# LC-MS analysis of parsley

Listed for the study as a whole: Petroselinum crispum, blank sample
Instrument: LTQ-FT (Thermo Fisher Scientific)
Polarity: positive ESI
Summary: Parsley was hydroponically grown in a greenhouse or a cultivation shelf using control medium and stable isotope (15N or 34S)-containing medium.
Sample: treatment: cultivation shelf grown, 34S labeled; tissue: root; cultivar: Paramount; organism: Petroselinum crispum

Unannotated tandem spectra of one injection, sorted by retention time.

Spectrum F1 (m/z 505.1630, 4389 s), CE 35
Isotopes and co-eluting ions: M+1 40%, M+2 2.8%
253.2502 | 100
254.1201 | 58
300.0740 | 7
310.2238 | 12
316.8763 | 15
328.1684 | 7
358.3316 | 14
377.6683 | 7
398.3933 | 29
403.2664 | 17
408.7231 | 7
431.9283 | 13
440.8440 | 10
442.9558 | 8
462.9707 | 11
468.8238 | 12
470.5184 | 14
483.8605 | 13
487.4403 | 50
488.3227 | 31
489.4690 | 12
497.0022 | 17

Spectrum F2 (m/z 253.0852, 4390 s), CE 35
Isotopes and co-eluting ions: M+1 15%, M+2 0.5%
129.0429 | 8
130.0625 | 20
151.0048 | 95
151.9940 | 100
153.1042 | 14
154.0793 | 5
186.1132 | 5
198.1458 | 9
199.1313 | 4
212.1633 | 6
226.0950 | 13
239.0380 | 32
240.1316 | 5

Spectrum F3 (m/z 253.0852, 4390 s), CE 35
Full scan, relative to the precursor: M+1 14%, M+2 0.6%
129.0756 | 13
151.0281 | 100
152.1397 | 8
197.1627 | 9
225.2132 | 12
238.0269 | 15

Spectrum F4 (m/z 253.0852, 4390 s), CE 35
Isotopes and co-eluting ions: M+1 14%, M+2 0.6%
129.0251 | 15
151.0689 | 100
152.0720 | 20
167.0160 | 7
198.2242 | 4
225.2439 | 5
238.2655 | 14
239.1478 | 7

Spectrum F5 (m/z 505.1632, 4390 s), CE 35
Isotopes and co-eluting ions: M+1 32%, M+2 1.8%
253.1305 | 100
487.5306 | 5

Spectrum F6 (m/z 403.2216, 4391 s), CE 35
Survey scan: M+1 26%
129.9174 | 4
165.1088 | 4
211.0555 | 43
234.1100 | 12
274.1516 | 35
340.2653 | 7
342.2766 | 5
357.2677 | 12
358.2988 | 10
368.2778 | 26
375.4041 | 29
385.3060 | 21
386.2982 | 100

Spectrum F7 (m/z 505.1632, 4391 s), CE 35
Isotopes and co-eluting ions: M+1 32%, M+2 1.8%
179.1752 | 11
253.1897 | 82
254.1237 | 100
316.3281 | 15
329.2813 | 15
349.1275 | 16
366.9521 | 28
374.1782 | 15
379.7300 | 14
410.8945 | 16
413.2008 | 13
433.2794 | 12
437.4302 | 15
445.3649 | 11
446.3429 | 29
460.1122 | 17
461.2931 | 23
470.4719 | 11
487.4034 | 47
488.3766 | 59
491.9863 | 17
497.4313 | 23

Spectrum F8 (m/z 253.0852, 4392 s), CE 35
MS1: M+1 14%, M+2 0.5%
128.9730 | 12
150.9610 | 100
152.1148 | 4
178.9971 | 4
225.0627 | 12
237.9831 | 20
239.0772 | 5

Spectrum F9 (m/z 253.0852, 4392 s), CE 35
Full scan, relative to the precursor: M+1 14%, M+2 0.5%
129.0507 | 21
129.9313 | 5
150.9812 | 100
151.9921 | 19
166.9822 | 7
197.2173 | 5
225.1935 | 6
238.1244 | 21
239.0749 | 10
251.1286 | 6

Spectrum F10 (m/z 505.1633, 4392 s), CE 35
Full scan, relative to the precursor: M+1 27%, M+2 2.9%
253.1834 | 100
262.9145 | 4
379.3564 | 5
431.9857 | 7
440.7435 | 6
487.3495 | 19

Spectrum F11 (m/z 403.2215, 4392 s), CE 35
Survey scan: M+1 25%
165.0533 | 5
211.1271 | 42
234.2074 | 12
274.1879 | 38
340.2922 | 7
342.3032 | 7
357.2565 | 11
358.2888 | 8
367.3102 | 8
368.3691 | 26
375.3289 | 32
385.4454 | 25
386.2725 | 100

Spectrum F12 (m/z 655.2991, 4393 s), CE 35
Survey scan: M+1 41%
272.0420 | 13
356.2953 | 14
401.9705 | 20
403.3650 | 79
405.0760 | 15
411.2858 | 13
425.3020 | 21
529.1722 | 13
545.4065 | 19
567.8278 | 19
571.3846 | 13
579.3478 | 13
582.8239 | 24
591.0587 | 15
595.3823 | 25
623.3294 | 32
627.8146 | 26
632.8802 | 13
636.5732 | 100
637.3818 | 58
638.9073 | 19
645.5532 | 22

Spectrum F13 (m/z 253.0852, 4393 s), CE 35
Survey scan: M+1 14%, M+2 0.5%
129.0051 | 6
151.0217 | 100
152.0373 | 6
197.0863 | 6
238.1612 | 9

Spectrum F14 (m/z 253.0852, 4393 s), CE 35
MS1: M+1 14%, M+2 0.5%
129.0301 | 8
150.9466 | 100
152.0428 | 18
225.1947 | 5
238.0708 | 18
239.1184 | 6
251.2295 | 6

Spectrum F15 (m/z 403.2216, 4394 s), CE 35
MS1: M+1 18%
165.0189 | 4
191.1115 | 4
211.0560 | 41
234.0889 | 13
274.2107 | 30
340.2661 | 6
342.3839 | 6
357.2778 | 10
358.2839 | 10
367.2806 | 8
368.2728 | 24
375.3659 | 29
385.2614 | 21
386.2910 | 100

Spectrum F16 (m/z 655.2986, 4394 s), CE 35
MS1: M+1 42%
303.2676 | 9
324.2210 | 11
340.8084 | 12
403.2253 | 48
405.2153 | 15
423.4185 | 9
439.3718 | 10
453.1040 | 11
528.7530 | 18
529.4460 | 14
552.7123 | 28
565.5729 | 9
580.5248 | 15
593.3419 | 12
609.4484 | 16
617.2803 | 9
619.7426 | 22
627.4794 | 11
632.4971 | 28
633.1431 | 12
636.4971 | 100
637.5942 | 45

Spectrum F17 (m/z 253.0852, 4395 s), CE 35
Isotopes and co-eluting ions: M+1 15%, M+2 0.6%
129.0861 | 16
150.9693 | 100
151.9929 | 8
167.1026 | 4
197.0535 | 4
224.9870 | 5
238.0641 | 9

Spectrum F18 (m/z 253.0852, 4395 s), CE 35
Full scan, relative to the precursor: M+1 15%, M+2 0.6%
129.0293 | 9
150.9978 | 100
152.0562 | 14
197.1149 | 8
225.2118 | 5
238.2296 | 20
239.1552 | 4

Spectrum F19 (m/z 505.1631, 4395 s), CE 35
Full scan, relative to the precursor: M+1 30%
253.0965 | 100
336.9365 | 5
359.1704 | 5
376.1752 | 5
379.1833 | 7
385.3642 | 4
407.6831 | 4
431.7271 | 6
434.0481 | 6
442.1400 | 5
445.4969 | 4
447.3475 | 4
459.2882 | 8
461.5081 | 6
467.1339 | 5
473.5498 | 7
486.4185 | 13
487.3062 | 20
496.1775 | 5

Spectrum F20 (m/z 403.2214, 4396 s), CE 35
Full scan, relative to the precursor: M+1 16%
211.0599 | 42
232.1728 | 4
234.1378 | 12
274.2155 | 31
340.4002 | 5
342.2755 | 6
357.3162 | 10
358.2968 | 7
367.3233 | 5
368.3772 | 22
375.3081 | 31
385.2678 | 18
386.2798 | 100

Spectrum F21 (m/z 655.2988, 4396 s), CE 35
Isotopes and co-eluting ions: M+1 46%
253.1910 | 13
264.1787 | 10
377.4003 | 12
403.2026 | 39
409.1744 | 19
426.3713 | 14
447.2145 | 12
507.4462 | 12
513.0836 | 14
528.3273 | 13
529.4037 | 17
534.0296 | 21
580.3317 | 26
583.5399 | 9
596.7425 | 11
605.6099 | 12
609.3236 | 15
622.3608 | 23
636.5224 | 100
637.4707 | 88
640.1684 | 13
646.1830 | 16

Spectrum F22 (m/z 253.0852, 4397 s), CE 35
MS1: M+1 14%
129.0198 | 6
151.0204 | 100
152.0528 | 18
197.1369 | 5
225.1781 | 10
238.1055 | 13
239.2512 | 4

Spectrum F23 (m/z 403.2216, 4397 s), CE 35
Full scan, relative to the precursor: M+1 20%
165.0154 | 5
191.0380 | 4
211.0850 | 41
234.0642 | 12
274.2172 | 31
340.2523 | 6
342.4014 | 6
357.2970 | 10
358.2785 | 9
367.4233 | 8
368.2971 | 23
375.3653 | 29
385.2565 | 19
386.2555 | 100

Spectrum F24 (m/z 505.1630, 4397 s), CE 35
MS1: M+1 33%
253.0961 | 100
385.2671 | 7
425.2280 | 4
441.1888 | 8
458.5523 | 4
459.4905 | 5
461.5069 | 4
468.8965 | 6
477.3748 | 6
487.4192 | 17
488.7611 | 5
495.6860 | 4

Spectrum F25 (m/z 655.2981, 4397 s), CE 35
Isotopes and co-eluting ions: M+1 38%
273.1052 | 9
316.2504 | 11
351.3550 | 9
403.2313 | 39
492.5806 | 10
495.5104 | 12
529.3019 | 8
567.7440 | 14
573.3448 | 9
577.5054 | 12
580.6495 | 24
581.4067 | 9
592.8886 | 17
603.1195 | 9
610.6884 | 23
617.2380 | 13
619.5811 | 9
627.5350 | 16
633.6188 | 16
636.5197 | 100
637.4557 | 33
638.3929 | 10

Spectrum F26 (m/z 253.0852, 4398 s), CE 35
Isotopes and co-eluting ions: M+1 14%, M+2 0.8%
103.1209 | 4
129.0548 | 8
130.0515 | 4
151.0318 | 100
152.1339 | 8
167.0755 | 6
185.2146 | 9
197.0614 | 6
225.2424 | 14
238.1218 | 14
239.2103 | 4

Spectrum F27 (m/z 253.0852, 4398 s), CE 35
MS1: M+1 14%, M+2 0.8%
102.9848 | 1
128.9294 | 3
151.0299 | 16
152.0227 | 4
167.0871 | 1
179.0610 | 1
197.1058 | 1
225.2204 | 3
226.1458 | 1
238.0841 | 4
238.9668 | 1
253.0830 | 100

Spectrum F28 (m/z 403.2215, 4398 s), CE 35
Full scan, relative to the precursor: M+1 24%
165.1074 | 4
211.0630 | 44
234.1315 | 13
274.1788 | 28
340.2484 | 5
342.3911 | 7
357.3109 | 11
358.2747 | 9
367.3385 | 6
368.3013 | 23
375.3955 | 28
385.3347 | 21
386.2809 | 100

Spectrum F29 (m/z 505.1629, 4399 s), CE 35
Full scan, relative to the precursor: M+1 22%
253.1838 | 100
324.9848 | 5
337.3936 | 7
341.2974 | 4
367.0616 | 10
379.1750 | 4
403.1614 | 4
407.0591 | 4
411.4224 | 4
415.2953 | 6
417.2052 | 4
431.7294 | 10
444.3104 | 5
445.5164 | 4
461.0669 | 6
474.6725 | 6
486.4969 | 25
487.3329 | 24
488.3605 | 5
495.7016 | 5
496.3084 | 8

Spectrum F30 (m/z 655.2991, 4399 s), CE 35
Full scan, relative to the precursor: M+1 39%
273.8416 | 9
295.2104 | 7
403.2128 | 21
409.4460 | 18
463.7357 | 8
480.3857 | 9
485.6573 | 10
541.2795 | 12
563.2995 | 8
571.6606 | 7
578.7333 | 9
594.2860 | 16
595.5137 | 10
605.0251 | 12
611.4790 | 19
616.9313 | 8
617.5384 | 8
618.8138 | 10
623.9326 | 12
633.5089 | 7
636.4412 | 100
637.5680 | 40

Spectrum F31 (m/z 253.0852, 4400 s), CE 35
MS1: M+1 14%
129.1563 | 11
151.0660 | 100
152.0864 | 7
197.1103 | 6
225.1811 | 11
238.0844 | 23

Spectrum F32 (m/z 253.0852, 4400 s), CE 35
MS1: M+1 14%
129.0662 | 11
151.0575 | 100
152.0646 | 23
225.1219 | 6
226.1862 | 5
238.1724 | 11
239.1754 | 12

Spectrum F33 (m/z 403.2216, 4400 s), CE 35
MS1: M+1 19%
129.9027 | 4
164.9957 | 5
191.1754 | 4
211.0518 | 47
232.0873 | 4
234.1798 | 14
274.2864 | 34
340.2397 | 6
342.4058 | 7
357.2561 | 10
358.2855 | 8
367.4260 | 9
368.2675 | 23
375.2978 | 36
385.4679 | 32
386.3586 | 100

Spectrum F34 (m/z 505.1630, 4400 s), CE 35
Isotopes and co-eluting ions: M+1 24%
253.1353 | 100
255.2507 | 12
269.2848 | 14
279.3019 | 11
310.2177 | 13
333.3223 | 8
337.1953 | 9
362.8699 | 10
369.0409 | 16
379.3385 | 18
398.7610 | 15
415.3383 | 13
446.3302 | 7
447.4334 | 18
459.2572 | 18
469.7065 | 13
483.6588 | 11
486.6822 | 25
487.4221 | 59
488.4374 | 15
495.8902 | 16
497.1278 | 9

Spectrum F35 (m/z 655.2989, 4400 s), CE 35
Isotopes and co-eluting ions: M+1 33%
253.2026 | 12
335.3137 | 11
403.2601 | 28
409.3551 | 25
425.3831 | 15
510.8309 | 14
522.1969 | 12
528.5403 | 13
580.5822 | 19
581.4542 | 16
583.2565 | 18
591.2181 | 17
595.4828 | 16
604.4473 | 13
609.5463 | 13
610.3104 | 20
619.0043 | 14
622.5532 | 15
627.1315 | 12
630.2581 | 12
636.4713 | 100
637.5858 | 46

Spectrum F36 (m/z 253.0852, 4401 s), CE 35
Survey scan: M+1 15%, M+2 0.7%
129.0422 | 16
151.0768 | 100
151.9150 | 10
225.1974 | 6
238.0061 | 15

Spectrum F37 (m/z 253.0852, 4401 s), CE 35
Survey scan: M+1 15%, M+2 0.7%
128.9330 | 12
150.9728 | 100
152.0489 | 20
197.1290 | 4
225.1517 | 9
226.1660 | 4
238.0916 | 13
239.1531 | 4
251.1095 | 4

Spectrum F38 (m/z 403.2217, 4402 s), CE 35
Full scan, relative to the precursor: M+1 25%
129.9817 | 5
191.1806 | 4
211.0582 | 39
234.1451 | 12
274.2116 | 28
276.2738 | 4
340.2506 | 6
342.3145 | 5
357.3334 | 12
358.2484 | 7
367.2290 | 5
368.2551 | 24
375.2790 | 30
385.2693 | 16
386.2865 | 100

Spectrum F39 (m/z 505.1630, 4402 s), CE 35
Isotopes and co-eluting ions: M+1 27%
180.9907 | 7
253.1922 | 100
277.2744 | 12
297.0839 | 6
301.1080 | 8
337.1459 | 5
376.4233 | 8
385.4156 | 11
413.4299 | 8
416.4007 | 6
431.7639 | 14
441.7670 | 6
455.7366 | 5
459.3007 | 11
460.2727 | 5
461.4682 | 6
469.4761 | 12
470.2873 | 6
487.4652 | 36
488.2952 | 8
489.4646 | 4
496.0201 | 9

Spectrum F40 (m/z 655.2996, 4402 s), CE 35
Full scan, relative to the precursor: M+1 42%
363.4031 | 9
382.1662 | 6
403.2697 | 16
407.1572 | 6
409.4311 | 11
413.3840 | 21
437.1220 | 11
464.1857 | 6
467.4945 | 6
473.2277 | 6
477.2222 | 7
506.2295 | 14
528.3982 | 6
552.8455 | 15
567.4590 | 7
572.3033 | 7
583.0798 | 8
592.6315 | 11
618.8403 | 9
622.8405 | 13
636.5027 | 100
637.5103 | 55

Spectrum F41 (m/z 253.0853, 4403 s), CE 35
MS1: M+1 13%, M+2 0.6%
128.9454 | 14
151.0311 | 100
151.9851 | 11
185.2094 | 4
225.1228 | 7
238.1646 | 15

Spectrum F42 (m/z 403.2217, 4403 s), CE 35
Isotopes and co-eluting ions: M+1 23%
130.0552 | 4
165.0380 | 6
211.0629 | 47
234.1595 | 13
274.2395 | 34
340.2270 | 7
342.3438 | 6
357.2628 | 11
358.3098 | 10
367.2906 | 6
368.2831 | 25
375.3170 | 31
386.2627 | 100

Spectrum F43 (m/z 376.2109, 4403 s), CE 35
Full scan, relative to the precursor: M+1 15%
127.9942 | 15
145.9458 | 100
358.3548 | 5

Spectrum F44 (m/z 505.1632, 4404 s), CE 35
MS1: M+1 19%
195.0589 | 9
211.1307 | 17
212.1839 | 16
220.2025 | 10
253.2184 | 100
310.1722 | 18
333.2533 | 15
335.3859 | 9
397.3567 | 10
405.2002 | 11
411.7294 | 10
417.5099 | 14
440.4652 | 25
441.1572 | 10
442.3579 | 14
445.6633 | 9
448.4936 | 12
477.4887 | 27
486.3950 | 14
487.5205 | 71
488.5267 | 23
496.1862 | 13

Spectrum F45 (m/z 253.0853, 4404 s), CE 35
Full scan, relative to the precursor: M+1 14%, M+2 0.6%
77.0022 | 4
129.0650 | 18
150.9855 | 100
152.0965 | 6
185.1526 | 7
196.9720 | 5
225.0934 | 9
238.0785 | 17
239.2127 | 5
251.1702 | 8

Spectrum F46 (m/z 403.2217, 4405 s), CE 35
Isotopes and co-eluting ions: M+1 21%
164.9837 | 5
211.1056 | 44
234.1783 | 12
274.1997 | 30
340.3831 | 4
342.2620 | 7
357.2258 | 11
358.3001 | 9
367.3703 | 7
368.2704 | 20
375.3901 | 35
385.2222 | 19
386.2638 | 100

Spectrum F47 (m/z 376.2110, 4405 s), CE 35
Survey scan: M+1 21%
128.0421 | 17
145.9724 | 100
358.3032 | 4

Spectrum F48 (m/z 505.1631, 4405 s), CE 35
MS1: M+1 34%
209.1381 | 29
253.1568 | 71
377.4296 | 20
383.0370 | 13
383.8147 | 13
385.3339 | 28
397.0796 | 24
411.2168 | 13
420.4036 | 13
422.8909 | 14
431.9135 | 19
440.2818 | 20
445.0729 | 15
445.7373 | 17
459.2527 | 21
469.0087 | 42
472.8623 | 28
477.5584 | 20
486.4345 | 20
487.3111 | 100
488.3548 | 18
495.7523 | 31

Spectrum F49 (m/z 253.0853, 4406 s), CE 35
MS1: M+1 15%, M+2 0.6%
129.0095 | 9
151.0492 | 100
151.9542 | 7
169.1037 | 5
185.0732 | 5
225.0031 | 6
238.1112 | 20

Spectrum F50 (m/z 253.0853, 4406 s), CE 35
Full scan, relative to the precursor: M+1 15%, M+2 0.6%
128.9717 | 8
150.9995 | 100
152.0580 | 16
185.0830 | 4
225.0860 | 8
238.1505 | 20

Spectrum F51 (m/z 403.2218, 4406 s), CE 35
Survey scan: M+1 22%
130.1035 | 4
165.1372 | 6
191.0540 | 5
211.0991 | 45
232.0952 | 4
234.0944 | 13
274.2560 | 31
340.2916 | 6
342.3785 | 6
357.2840 | 9
358.2135 | 8
367.4185 | 8
368.2975 | 24
375.3258 | 35
385.4104 | 31
386.2789 | 100

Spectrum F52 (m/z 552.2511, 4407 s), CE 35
405.2846 | 100
423.1325 | 7
477.3326 | 11

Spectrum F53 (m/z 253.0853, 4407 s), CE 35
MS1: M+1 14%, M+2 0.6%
128.9913 | 16
151.0466 | 100
152.1047 | 7
179.0430 | 5
197.0893 | 14
225.1586 | 6
239.0150 | 5

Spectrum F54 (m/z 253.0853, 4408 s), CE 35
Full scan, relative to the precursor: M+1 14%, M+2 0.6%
129.0398 | 8
150.9738 | 100
151.9620 | 15
197.1006 | 5
225.2151 | 10
238.1297 | 15

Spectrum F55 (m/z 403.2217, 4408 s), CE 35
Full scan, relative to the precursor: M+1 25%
165.0742 | 7
211.0610 | 45
231.1276 | 4
234.1520 | 13
274.2088 | 34
340.2225 | 6
342.3212 | 6
357.3097 | 11
358.2628 | 8
367.2586 | 5
368.2442 | 23
375.3767 | 34
385.3975 | 26
386.2924 | 100

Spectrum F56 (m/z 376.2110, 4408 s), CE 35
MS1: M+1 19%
127.9472 | 16
145.9613 | 100

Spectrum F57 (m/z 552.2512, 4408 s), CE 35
405.2418 | 100
423.2911 | 9
477.3130 | 9

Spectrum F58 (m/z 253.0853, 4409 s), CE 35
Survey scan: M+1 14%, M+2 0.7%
129.1507 | 7
151.0763 | 100
152.0490 | 5
166.8645 | 6
225.2395 | 11
238.0622 | 19
239.2254 | 4

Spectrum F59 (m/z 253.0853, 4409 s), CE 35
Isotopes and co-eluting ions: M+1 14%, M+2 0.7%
128.9845 | 13
150.9754 | 100
152.0271 | 12
225.1874 | 13
237.9822 | 20

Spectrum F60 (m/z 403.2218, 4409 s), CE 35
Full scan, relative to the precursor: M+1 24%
129.9414 | 4
164.9790 | 5
211.0244 | 39
234.1406 | 9
274.1975 | 30
340.2887 | 6
342.2849 | 5
357.2780 | 10
358.2755 | 10
367.3384 | 6
368.3020 | 24
375.3647 | 28
385.2692 | 20
386.2934 | 100
